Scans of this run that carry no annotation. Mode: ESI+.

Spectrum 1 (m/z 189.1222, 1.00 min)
         m/z           RA
     86.0924          100
    132.1000           69
    143.1150           24
    189.1218            6
    144.1182            5

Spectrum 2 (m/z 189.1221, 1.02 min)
         m/z           RA
     86.0915          100
    132.0988           79
    143.1150           18
    133.1008            4
     87.0933            4

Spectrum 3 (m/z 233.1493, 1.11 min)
         m/z           RA
     74.0550          100
     86.0918           59
    132.0984           55
    187.1425           18
    169.1329            9
    215.1381            9
    233.1471            8
     84.0406            7
    101.0673            6
     87.0969            6
     84.0758            4
    142.1229            4
    126.1235            4
    141.1363            4
     75.0580            3

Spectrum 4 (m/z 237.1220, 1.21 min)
         m/z           RA
    120.0772          100
    121.0818           15
    129.0985           13
     86.0905            5

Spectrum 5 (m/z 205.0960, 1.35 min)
         m/z           RA
    146.0584          100
    188.0700           69
    118.0616           30
    132.0791           22
    144.0767           22
    159.0916           20
    147.0621           13
    189.0746           11
    170.0555            8
    143.0695            5
    142.0636            5
    109.0577            5
    160.0741            4
    115.0505            4
    120.0778            4
    117.0553            4

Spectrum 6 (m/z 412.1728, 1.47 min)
         m/z           RA
    136.0729          100
    140.0675           96
    182.0795           81
    158.0788           53
    165.0540           43
    185.0901           38
    203.1016           34
     84.0399           23
     74.0553           21
    167.0772           17
    112.0720           14
    102.0511           14
    265.1197           12
    123.0407           12
    283.1284           11
    129.0980           10
    237.1228           10
     84.0772            9
    147.0412            9
    231.0938            7
    166.0556            6
    141.0722            6
    213.0848            6
    293.1177            6
    247.1078            6
    137.0779            5
    202.0845            5
    139.0826            5

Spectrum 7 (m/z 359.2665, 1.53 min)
         m/z           RA
    129.1002          100
     84.0770           64
    183.1459           22
    110.0673           17
     86.0912           15
     72.0754           14
    101.1029           10
    242.1891            9
    197.1647            8
    357.2129            8
    130.1033            8
    116.0651            7
    230.1084            7
    240.1318            7
    132.0993            7
    138.1262            7
    222.1141            7
    139.0482            6
    231.0933            6
    120.0611            6
    328.1208            6
    129.0634            6
    159.0887            6
    201.1283            6
    119.0789            6
    209.0958            5
     85.0817            5
    101.0651            5

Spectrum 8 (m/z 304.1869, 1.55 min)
         m/z           RA
    159.1107          100
    114.0873           15
     72.0752           14
    160.1140            9
     87.0512            6
    129.0994            6
     86.0917            6
    110.0667            5
    187.1053            5
    132.0986            4
     84.0771            4
    145.0937            3
    120.0765            3

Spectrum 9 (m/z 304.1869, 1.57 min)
         m/z           RA
    159.1107          100
     72.0752           27
    114.0881           16
    110.0670           13
     86.0919           10
    129.1004            9
    160.1139            8
    187.1052            7
    132.0987            6
     87.0503            4
    120.0773            4
    145.0938            4
    113.0666            3

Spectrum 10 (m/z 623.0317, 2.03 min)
         m/z           RA
    623.0348          100
    540.0024           93
    477.9924           50
    415.9782           42
    455.9935           41
    393.9785           30

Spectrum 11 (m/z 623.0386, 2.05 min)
         m/z           RA
    540.0125          100
    558.0242           58
    455.9927           49
    477.9873           43
    475.9993           41
    331.9645           39
    393.9687           38
    353.9563           35
    413.9734           34

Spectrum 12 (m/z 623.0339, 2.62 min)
         m/z           RA
    540.0081          100
    558.0209           72
    477.9899           35

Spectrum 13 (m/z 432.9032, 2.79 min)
         m/z           RA
    110.0667          100
     84.0763           91
    129.0995           78
     86.0904           49
    130.0852           29
    213.0858           23
    240.1330           21
    136.0739           21
    102.0506           19
    321.1774           19
     84.0389           19
     70.0616           18
    185.0883           15
    217.0812           13
    234.1461           13
    127.0816           13
    147.1097           12
     74.0552           12
    147.0749           11
    371.1664           11
    209.1363           10
    339.2059           10
    348.1709           10
    159.0731           10
    176.1169           10
    197.1277           10
    212.1353           10
    183.1094           10

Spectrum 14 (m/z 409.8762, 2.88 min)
         m/z           RA
    110.0672          100
    213.1237           58
     70.0599           56
    129.0980           45
     84.0770           43
    136.0732           40
    102.0514           39
    127.0852           34
    120.0769           31
    115.0819           21
    226.1171           21
    112.0474           20
    155.0812           20
    166.0827           15
    181.0614           15
    245.1107           15
    254.1621           14
    181.1103           14
    283.1736           14
    129.0639           14
     84.0400           13
    101.0648           13
    185.0996           13
    111.0700           12
    224.1132           12
    195.1115           12
    369.2274           11
    126.0514           11

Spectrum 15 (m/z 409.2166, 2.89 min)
         m/z           RA
    110.0674          100
     70.0601           60
    129.0996           51
    213.1222           43
    127.0838           36
    226.1192           27
     84.0397           24
    209.0999           23
    254.1622           23
     84.0768           23
    115.0828           18
    198.1216           16
    102.0508           16
    120.0776           15
    252.1062           15
    181.1069           15
    155.0801           15
    335.1501           14
    101.0667           12
    136.0742           12
    369.2201           11
    237.1320           11
     86.0900           11
    185.1005           10
    240.1004           10
    195.0802            9
    129.0631            9
    167.0887            8

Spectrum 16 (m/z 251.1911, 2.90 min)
         m/z           RA
     84.0758          100
    129.0990           71
     86.0919           39
    110.0675           19
    175.1155           17
    197.1629           13
    243.1580           12
    242.1826           10
    147.1104            9
    130.0981            7
    136.0742            7
    120.0774            6
    158.0895            6
    116.0651            6
     70.0595            6
    224.1734            5
    127.0835            5
    112.0794            4

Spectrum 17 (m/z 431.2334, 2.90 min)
         m/z           RA
    129.0989          100
    110.0669           42
    143.1153           40
     84.0763           35
     72.0749           34
     86.0914           27
    173.0893           22
    141.0984           21
    102.0497           19
    189.0853           18
     70.0608           18
    136.0712           17
    197.1278           16
    132.1006           15
    269.1583           14
    227.1030           14
    130.0609           14
    115.0856           13
     84.0402           13
     88.0332           13
    199.1051           12
    341.1838           12
    244.1302           11
    171.0744           11
    203.1014           10
    127.0846            9
    116.0668            9
    273.1344            9

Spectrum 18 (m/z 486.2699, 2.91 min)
         m/z           RA
    127.0833          100
    155.0795           91
    380.2311           60
     70.0598           55
    283.1769           55
    244.1291           53
    129.0991           39
    126.0516           29
    195.1111           23
     98.0558           23
    186.1228           20
    381.2332           15
    477.2828           15
    147.0741           14
    252.1345           14
    312.1798           11
    284.1804           11
    167.1154           11
    156.0815            8
    128.0867            7
     84.0765            7
    227.1028            6
    110.0675            6
    245.1328            6
    360.7041            6
    409.2317            5
    372.2255            5
    478.2873            4

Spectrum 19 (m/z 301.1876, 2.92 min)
         m/z           RA
    129.0992          100
     84.0760           81
    272.1355           50
     86.0913           32
    200.1507           29
    116.0664           21
    240.1346           16
    183.1213           14
     70.0603           14
    255.1087           12
    213.0840           12
     84.0405           12
    110.0688           11
    111.0881           10
    112.0827           10
    120.0789           10
    195.0787           10
    289.1620            9
     72.0763            8
    147.1103            7
    141.1009            7
    139.0862            7
    136.0743            6
    227.1122            6
    155.0781            6
    140.0787            6
    130.0866            6
    254.1279            6

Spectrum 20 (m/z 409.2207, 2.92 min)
         m/z           RA
    110.0672          100
    129.0992           65
     70.0602           43
     84.0756           42
     84.0391           34
    120.0782           33
    226.1189           29
     86.0913           27
    136.0720           27
    102.0505           24
    209.1015           20
    213.1219           20
    127.0848           19
    181.1051           16
    254.1618           14
    217.0824           12
     88.0323           11
    167.0886           11
     72.0754           11
    155.0793           10
    173.1288            9
    225.0979            9
    198.1241            9
    115.0849            9
    182.0789            9
    234.1399            9
    212.1397            8
    214.1256            8

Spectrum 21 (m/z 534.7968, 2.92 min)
         m/z           RA
    155.0793          100
    127.0828           81
    380.2317           57
     70.0598           47
    244.1284           47
    129.0992           29
    252.1331           28
    283.1772           25
    126.0511           25
    526.2966           21
    477.2829           20
    195.1115           20
    381.2347           15
    349.1867           15
    186.1213           14
    360.7045           13
    409.2339           12
     98.0565           12
    312.1783           12
    167.1138           12
    110.0659           11
    147.0739           11
    361.2091           10
    156.0845           10
     84.0770           10
    128.0858            9
    226.1153            7
    457.7613            7

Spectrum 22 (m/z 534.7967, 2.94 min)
         m/z           RA
    155.0792          100
    127.0837           89
    380.2299           53
     70.0603           43
    244.1297           41
    283.1768           34
    126.0513           33
    195.1115           25
    129.0990           25
    252.1341           24
     98.0555           20
    477.2833           16
    526.3007           16
    186.1221           15
    167.1158           15
    360.7043           13
    381.2316           13
    110.0675           12
    312.1808           10
    156.0828            8
    349.1906            8
     84.0754            8
    457.7618            8
     86.0925            7
    128.0874            6
    409.2333            6
    147.0758            6
    527.3041            6

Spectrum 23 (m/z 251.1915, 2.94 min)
         m/z           RA
     84.0760          100
    129.0992           55
     86.0919           34
    243.1704           11
    197.1621           10
    147.1087            8
     85.0800            7
    225.1585            6
     70.0609            6
    110.0648            5
    214.1904            4
     69.0639            4
    175.1158            4
    102.0535            4
    130.0859            4
    215.1901            4
     87.0946            3
    127.0843            3

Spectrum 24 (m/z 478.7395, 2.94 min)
         m/z           RA
    110.0681          100
    213.1221           87
    466.2776           65
    254.1608           44
    129.0986           34
    136.0733           28
    189.0838           24
     84.0381           24
    217.0821           23
     86.0914           23
    369.2280           21
     70.0602           21
    243.1331           21
    129.0629           19
     84.0764           19
    463.2035           17
    120.0763           17
    266.1092           17
    116.0670           15
    185.0992           14
    132.0970           14
    249.0970           13
    268.1436           13
    216.0976           13
    159.0744           12
    102.0486           12
    240.0970           12
    101.0657           12

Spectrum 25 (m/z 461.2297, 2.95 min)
         m/z           RA
    129.0995          100
    245.0769           83
    217.0833           69
    173.0921           67
     86.0919           59
    102.0503           53
    199.0710           49
     84.0763           47
    110.0671           44
    116.0672           43
    203.1017           43
    227.0645           32
    157.1338           28
     72.0761           25
    155.0802           25
    181.0591           25
     70.0592           25
    185.1251           22
    215.1400           21
    201.0871           21
    132.0982           19
    243.1335           19
    333.1776           19
    230.1504           17
    147.0740           17
    195.0788           17
    246.0791           16
    173.1259           13

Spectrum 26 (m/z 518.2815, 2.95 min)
         m/z           RA
    217.1169          100
    187.1434           78
    129.0994           67
    215.1373           61
    110.0681           49
     70.0598           43
     86.0927           35
    185.0885           30
    243.1342           28
     84.0748           27
    157.0959           26
    304.1532           22
    102.0524           22
    230.1574           21
    155.0789           21
    127.0828           21
    167.0793           19
    231.0981           19
    241.0825           18
     84.0406           17
    186.1221           17
    229.1492           17
    217.0843           16
    286.1418           15
    195.0769           15
    115.0826           14
    283.1778           14
    136.0743           13

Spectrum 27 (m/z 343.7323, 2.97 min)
         m/z           RA
    129.0992          100
    110.0674           37
     84.0759           34
     70.0599           17
     86.0921           14
    200.1370           12
    201.1223           12
    186.1210           12
    120.0783           12
     72.0761           12
    228.1725           11
    116.0666           10
    157.1044            9
    183.1125            9
    141.0989            8
    130.1035            8
    229.1152            7
    175.1121            6
    136.0729            6
    102.0515            6
    118.0830            6
    256.1666            5
    155.1160            5
    111.0863            5
     84.0396            5
    169.1296            5
    185.0893            5
    244.1402            4

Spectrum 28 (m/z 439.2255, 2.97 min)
         m/z           RA
    110.0669          100
    215.1379           52
    129.0996           48
     70.0595           37
    120.0794           33
    227.1030           31
    356.1460           30
    136.0740           26
     72.0750           26
     84.0746           25
     86.0927           25
    102.0507           23
    221.1018           20
    267.1092           19
    199.1026           16
    143.1142           16
    116.0664           15
    166.0829           15
    113.0672           13
    129.0635           12
    124.0808           12
    159.0769           12
    354.1699           11
     84.0384           10
    171.1123           10
    209.0999           10
    237.1343            9
    334.1851            9

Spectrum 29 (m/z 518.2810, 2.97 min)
         m/z           RA
    217.1171          100
    187.1425           80
    110.0669           62
    215.1370           55
     86.0912           46
    129.0992           42
     70.0603           37
    102.0506           28
    185.0925           27
     84.0762           23
    157.0956           20
    231.0989           19
    217.0823           19
    243.1344           17
    286.1393           17
    304.1516           17
    155.0803           15
    197.1259           14
     84.0413           14
     72.0756           14
    241.0809           14
    136.0735           13
    195.0749           13
    218.1218           13
    173.1274           13
    199.1059           12
    159.0797           11
    113.0675           10

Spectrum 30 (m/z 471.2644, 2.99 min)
         m/z           RA
    129.0998          100
    127.0840           80
    155.0784           65
    110.0676           60
     70.0602           59
    380.2306           47
    283.1772           42
    126.0530           34
     84.0752           32
     86.0921           30
    195.1115           25
    244.1689           25
    215.1359           24
    186.0834           20
    130.0812           18
    167.1146           16
    116.0666           16
    186.1229           15
    120.0778           14
    398.2383           14
    213.0833           14
     98.0559           14
    252.1332           13
    156.0794           13
     84.0413           12
    136.0745           12
    381.2329           11
    234.1465           11

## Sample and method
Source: Homo sapiens
MS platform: maXis
Study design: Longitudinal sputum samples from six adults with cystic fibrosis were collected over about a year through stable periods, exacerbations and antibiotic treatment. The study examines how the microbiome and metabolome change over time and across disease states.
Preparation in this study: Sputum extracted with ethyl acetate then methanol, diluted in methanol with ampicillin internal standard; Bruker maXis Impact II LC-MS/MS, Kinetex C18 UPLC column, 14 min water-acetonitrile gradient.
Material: sputum
Clinical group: cystic fibrosis
Method: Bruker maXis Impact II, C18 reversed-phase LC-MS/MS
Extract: ethyl acetate and methanol
Study: Longitudinal CF Sputum Samples
Keywords: Cystic Fibrosis
